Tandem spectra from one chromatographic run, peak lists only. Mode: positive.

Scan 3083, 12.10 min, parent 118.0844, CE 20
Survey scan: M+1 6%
118.087:999

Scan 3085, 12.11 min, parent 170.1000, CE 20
153.066:20 126.103:189 125.091:27 125.071:102 124.088:473 110.081:30 109.076:367 97.075:225 96.068:999 95.060:284 83.060:166 81.045:50 68.049:78

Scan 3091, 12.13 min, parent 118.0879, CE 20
118.087:999

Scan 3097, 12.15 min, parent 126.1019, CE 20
96.067:999

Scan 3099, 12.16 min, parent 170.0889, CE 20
153.066:35 126.104:206 125.072:94 124.088:398 110.079:30 109.076:347 97.076:222 96.068:999 95.061:316 83.060:124 81.045:23 68.049:54

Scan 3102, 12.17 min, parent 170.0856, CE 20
153.067:23 126.103:168 125.072:75 124.088:460 110.079:23 109.076:399 97.075:155 96.068:999 95.060:276 83.060:125 81.045:28 68.050:65

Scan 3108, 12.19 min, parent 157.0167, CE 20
111.075:44 111.056:63 110.072:999 98.975:30 95.060:69 93.045:134 83.060:225 82.053:103 81.045:25

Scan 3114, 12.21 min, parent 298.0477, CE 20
177.033:999 131.046:266 130.050:765 122.028:493

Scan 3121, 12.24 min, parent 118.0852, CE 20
118.087:999

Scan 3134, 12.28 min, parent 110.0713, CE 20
82.052:999

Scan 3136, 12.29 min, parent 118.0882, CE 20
118.087:999

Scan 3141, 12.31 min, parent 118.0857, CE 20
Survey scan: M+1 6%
118.087:999

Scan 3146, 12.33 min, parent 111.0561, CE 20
83.060:999

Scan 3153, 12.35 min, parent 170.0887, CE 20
153.067:24 126.103:200 125.072:68 124.088:262 110.081:21 109.077:423 97.076:167 96.068:999 95.061:288 83.061:118 81.045:22 68.049:58

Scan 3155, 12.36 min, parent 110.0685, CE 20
83.060:999

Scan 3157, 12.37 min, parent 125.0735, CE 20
96.068:999

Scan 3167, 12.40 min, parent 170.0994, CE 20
126.103:188 125.091:23 125.072:90 124.088:206 110.080:23 109.076:371 97.076:199 96.068:999 95.060:284 83.060:86 82.066:21 81.045:36 68.050:60

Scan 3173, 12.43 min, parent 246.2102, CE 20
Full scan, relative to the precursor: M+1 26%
246.207:999 228.198:201 88.075:292

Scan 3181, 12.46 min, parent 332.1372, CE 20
332.141:999

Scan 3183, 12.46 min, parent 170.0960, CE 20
170.094:418 153.068:22 126.103:183 125.071:82 124.088:173 109.077:343 97.075:205 96.068:999 95.060:314 83.060:84 81.045:38 68.049:62

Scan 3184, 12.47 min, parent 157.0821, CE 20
111.074:65 111.056:57 110.072:999 98.975:29 95.061:80 93.045:150 83.060:203 82.053:127 68.050:29

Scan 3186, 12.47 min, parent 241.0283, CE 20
151.984:515 122.028:321 120.012:999 74.024:531 74.006:218

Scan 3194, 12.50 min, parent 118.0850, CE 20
118.087:999

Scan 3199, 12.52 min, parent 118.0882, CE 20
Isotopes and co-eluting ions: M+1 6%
118.087:999

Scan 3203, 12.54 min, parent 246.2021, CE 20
246.206:999 228.197:193 88.076:249

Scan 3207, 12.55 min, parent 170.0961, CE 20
170.094:452 153.067:26 126.103:173 125.071:75 124.087:157 110.080:33 109.076:359 97.075:195 96.068:999 95.060:264 83.060:90 81.045:23 68.049:54

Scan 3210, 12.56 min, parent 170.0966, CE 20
170.094:449 153.066:22 126.103:176 125.071:81 124.087:169 110.080:27 109.077:311 97.076:171 96.068:999 95.060:244 83.060:83 81.045:32 68.049:59

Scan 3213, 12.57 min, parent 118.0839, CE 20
118.087:999

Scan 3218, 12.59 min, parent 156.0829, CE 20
111.076:41 111.057:26 110.072:999 95.060:57 93.045:133 83.060:240 82.053:101 81.045:33 68.050:31

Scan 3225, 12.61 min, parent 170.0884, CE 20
126.103:200 125.072:70 124.087:152 110.080:28 109.077:388 97.076:175 96.068:999 95.060:252 83.060:92 81.045:41 68.050:62

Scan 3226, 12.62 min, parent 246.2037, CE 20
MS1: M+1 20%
246.206:999 228.196:161 88.076:182

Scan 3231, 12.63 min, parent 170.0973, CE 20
153.066:22 126.104:197 125.072:82 124.088:142 109.077:324 97.075:175 96.068:999 95.060:260 83.060:79 81.044:23 68.050:75

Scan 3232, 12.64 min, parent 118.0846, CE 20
118.087:999

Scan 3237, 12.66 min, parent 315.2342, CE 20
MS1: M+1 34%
315.232:999 193.124:280

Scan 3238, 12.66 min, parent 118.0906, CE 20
118.087:999

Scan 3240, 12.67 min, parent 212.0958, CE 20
212.095:704 133.051:999

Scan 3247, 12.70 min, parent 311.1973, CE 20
311.199:452 296.174:245 295.168:999 293.189:95 223.112:178

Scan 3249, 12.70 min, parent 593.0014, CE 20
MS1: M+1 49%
363.015:642 248.021:999 230.994:172 133.028:485

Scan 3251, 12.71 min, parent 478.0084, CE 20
248.021:580 133.029:999

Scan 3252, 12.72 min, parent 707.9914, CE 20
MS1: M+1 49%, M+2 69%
593.000:287 478.010:999 363.016:938 248.021:989 133.028:464

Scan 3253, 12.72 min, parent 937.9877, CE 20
710.002:318 707.998:903 595.005:284 594.007:351 593.006:999 478.010:703

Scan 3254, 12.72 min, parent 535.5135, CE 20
248.021:707 133.029:999

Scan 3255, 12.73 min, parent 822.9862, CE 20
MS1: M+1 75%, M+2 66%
593.004:999 478.012:770 363.018:410 248.020:615 133.028:415

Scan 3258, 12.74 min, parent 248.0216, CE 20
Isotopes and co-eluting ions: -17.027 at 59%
246.206:413 133.029:999 116.002:547

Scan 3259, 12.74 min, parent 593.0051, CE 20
478.013:121 363.015:596 250.020:104 248.021:999 230.996:276 133.029:466

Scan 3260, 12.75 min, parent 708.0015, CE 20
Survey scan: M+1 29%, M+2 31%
593.008:286 535.508:227 478.010:999 363.015:997 248.020:997 230.996:271 133.029:486

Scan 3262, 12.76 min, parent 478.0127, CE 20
248.022:758 133.028:999

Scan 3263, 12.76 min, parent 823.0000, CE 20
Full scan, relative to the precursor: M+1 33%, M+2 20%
594.005:347 593.006:999 478.009:599 363.013:478 248.023:378

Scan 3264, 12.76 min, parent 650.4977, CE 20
592.998:374 478.010:451 363.013:472 248.021:999 133.029:684

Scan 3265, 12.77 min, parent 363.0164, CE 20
133.028:999

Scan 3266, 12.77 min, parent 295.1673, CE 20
295.169:999

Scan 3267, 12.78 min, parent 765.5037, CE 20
593.009:931 535.511:968 248.022:999 133.029:775

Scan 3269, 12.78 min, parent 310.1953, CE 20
296.173:206 295.170:999 293.189:48 241.122:47 223.111:74

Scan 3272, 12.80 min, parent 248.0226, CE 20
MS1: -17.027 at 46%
246.207:372 133.029:999 116.001:548

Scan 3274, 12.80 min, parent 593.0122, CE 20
593.007:221 363.015:789 248.023:999 230.996:316 133.029:526

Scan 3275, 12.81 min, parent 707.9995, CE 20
478.009:851 363.018:807 248.021:999 133.028:438

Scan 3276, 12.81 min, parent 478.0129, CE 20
248.022:668 230.995:471 133.028:999

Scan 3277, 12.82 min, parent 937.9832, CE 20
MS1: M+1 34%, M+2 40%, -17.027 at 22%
708.000:535 593.007:999 478.010:394

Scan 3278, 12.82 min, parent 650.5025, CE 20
248.021:768 133.029:999

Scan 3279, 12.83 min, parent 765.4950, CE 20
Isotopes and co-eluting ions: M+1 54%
593.005:999

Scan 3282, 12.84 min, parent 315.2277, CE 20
313.216:413 299.202:504 193.122:999 123.045:461 93.070:661 81.070:438

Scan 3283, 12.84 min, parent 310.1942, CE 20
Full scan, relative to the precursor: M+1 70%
296.171:234 295.168:999 223.111:72

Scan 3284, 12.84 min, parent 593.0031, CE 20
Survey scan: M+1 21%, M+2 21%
363.012:750 248.022:999 230.994:326 133.028:710

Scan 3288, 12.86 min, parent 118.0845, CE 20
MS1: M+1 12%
118.087:999

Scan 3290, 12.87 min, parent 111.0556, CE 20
82.053:999

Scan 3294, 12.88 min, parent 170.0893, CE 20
170.093:386 126.104:161 125.072:98 124.087:100 110.080:47 109.076:335 97.076:133 96.068:999 95.060:280 83.060:101 81.045:39 68.050:93

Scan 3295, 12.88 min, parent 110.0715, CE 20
82.052:999

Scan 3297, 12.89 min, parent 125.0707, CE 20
96.068:999

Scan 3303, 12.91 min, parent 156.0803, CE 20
156.079:73 111.075:63 111.056:117 110.072:999 95.060:77 93.045:99 83.060:270 82.052:114

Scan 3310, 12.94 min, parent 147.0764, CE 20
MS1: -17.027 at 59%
84.045:999

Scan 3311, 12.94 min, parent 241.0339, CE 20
120.012:999

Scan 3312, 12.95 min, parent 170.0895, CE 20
126.103:196 125.072:80 124.087:128 110.080:25 109.077:278 97.075:163 96.068:999 95.060:263 83.060:104 82.065:25 81.045:33 68.049:72

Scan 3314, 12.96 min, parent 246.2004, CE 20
228.196:999 88.075:859

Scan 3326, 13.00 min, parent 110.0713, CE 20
83.061:999

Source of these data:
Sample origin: Homo sapiens
Acquired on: Bruker Impact II QqTOF
Method: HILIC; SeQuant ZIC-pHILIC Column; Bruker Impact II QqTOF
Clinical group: decompensated NAFLD-related cirrhosis
Material: serum
Sample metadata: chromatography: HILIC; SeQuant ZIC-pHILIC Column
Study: Cirrhosis-related metabolomics study
Accession: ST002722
